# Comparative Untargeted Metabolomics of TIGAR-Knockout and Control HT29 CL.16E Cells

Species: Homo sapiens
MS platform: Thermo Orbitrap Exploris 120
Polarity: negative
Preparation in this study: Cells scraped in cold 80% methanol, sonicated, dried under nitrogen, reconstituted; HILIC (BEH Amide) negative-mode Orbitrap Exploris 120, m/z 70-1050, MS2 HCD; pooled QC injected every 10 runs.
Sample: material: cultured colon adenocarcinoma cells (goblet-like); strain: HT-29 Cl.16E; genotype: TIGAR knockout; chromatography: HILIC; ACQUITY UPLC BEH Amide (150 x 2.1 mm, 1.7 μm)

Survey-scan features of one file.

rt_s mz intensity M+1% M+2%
441 78.9590 1.7e6 - -
441 112.9611 1.5e6 - -
442 116.9596 2.5e6 - -
442 96.9696 1.9e6 - -
442 196.9943 1.7e6 - -
442 112.9611 1.7e6 - -
442 154.9155 1.5e6 - -
443 179.0561 5.4e5 - -
443 78.9590 1.7e6 - -
444 116.9596 2.8e6 - -
444 154.9155 1.6e6 - -
444 160.9494 8.1e5 - -
444 154.0622 2.7e6 - -
444 172.9579 2.3e6 - -
444 72.9697 1.8e6 - -
444 112.9611 1.7e6 - -
444 196.9943 1.5e6 - -
445 204.9132 1.9e6 - -
446 276.8537 2.0e6 - -
446 358.7988 1.2e6 - -
446 156.9520 1.0e6 - -
446 398.7915 8.2e5 - -
446 172.9579 2.0e6 - -
447 112.9611 1.6e6 - -
447 178.9340 1.4e6 - -
447 342.8248 2.2e6 5 22
447 116.9596 1.8e6 - -
447 464.7634 9.1e5 - -
447 285.8750 8.2e5 - -
448 156.9520 1.6e6 - -
448 188.9393 3.9e6 - -
448 112.9611 1.5e6 - -
449 138.9415 5.0e6 - -
449 570.7280 5.1e5 - -
449 382.8174 1.8e6 - -
449 260.8797 5.0e6 3 -
449 448.7894 2.0e6 - -
449 488.7820 1.5e6 - -
450 112.9611 1.7e6 - -
450 328.8498 7.9e5 - -
450 504.7560 5.7e5 - -
450 262.8780 7.9e5 - -
451 366.8434 5.5e6 4 -
451 554.7540 1.3e6 - -
451 222.9239 4.9e5 - -
451 371.8461 7.9e5 - -
452 326.8516 5.2e6 - -
452 156.9521 2.1e6 - -
452 95.9857 1.8e6 - -
452 806.6752 5.0e5 - -
452 672.7276 5.3e5 - -
452 417.8442 4.9e5 - -
452 472.8081 4.1e6 - -
452 434.8131 8.2e5 - -
452 89.0428 6.6e5 - -
452 359.8700 5.3e5 - -
453 594.7466 1.0e6 - -
453 770.7046 5.1e5 - -
453 182.9678 5.2e5 - -
453 660.7184 1.2e6 - -
453 766.6825 9.4e5 - -
453 664.7405 8.5e5 - -
453 312.8933 6.4e5 - -
453 311.8810 5.7e5 - -
453 474.8065 5.4e5 - -
453 432.8154 6.2e6 4 -
453 644.7443 3.1e6 14 -
453 424.8284 1.6e6 - -
453 312.8758 1.1e6 - -
453 684.7369 1.0e6 - -
453 700.7108 6.1e5 - -
453 705.7133 5.3e5 45 -
454 284.8983 2.5e6 - -
454 206.9114 9.7e5 - -
454 697.7263 8.7e5 - -
454 106.9863 7.6e5 - -
454 803.6907 6.1e5 46 -
454 457.8378 4.8e5 - -
454 178.9340 4.6e6 - -
454 363.8591 2.1e6 17 -
454 750.7085 2.0e6 - -
454 368.8416 8.0e5 - -
454 272.9007 7.2e5 - -
454 477.8107 6.5e5 - -
454 378.8645 6.1e5 - -
454 538.7800 3.7e6 7 12
454 578.7727 2.2e6 - -
454 383.8554 1.7e6 21 -
454 636.7573 1.4e6 35 -
454 872.6465 1.0e6 - -
454 611.7584 7.7e5 - -
454 717.7226 7.0e5 54 -
454 652.7313 6.7e5 - -
454 725.7094 5.7e5 - -
454 656.7536 1.4e6 38 -
454 962.6366 1.4e6 - -
454 184.9679 1.1e6 - -
454 328.8882 9.9e5 - -
454 583.7753 8.2e5 32 -
454 978.6104 7.9e5 - -
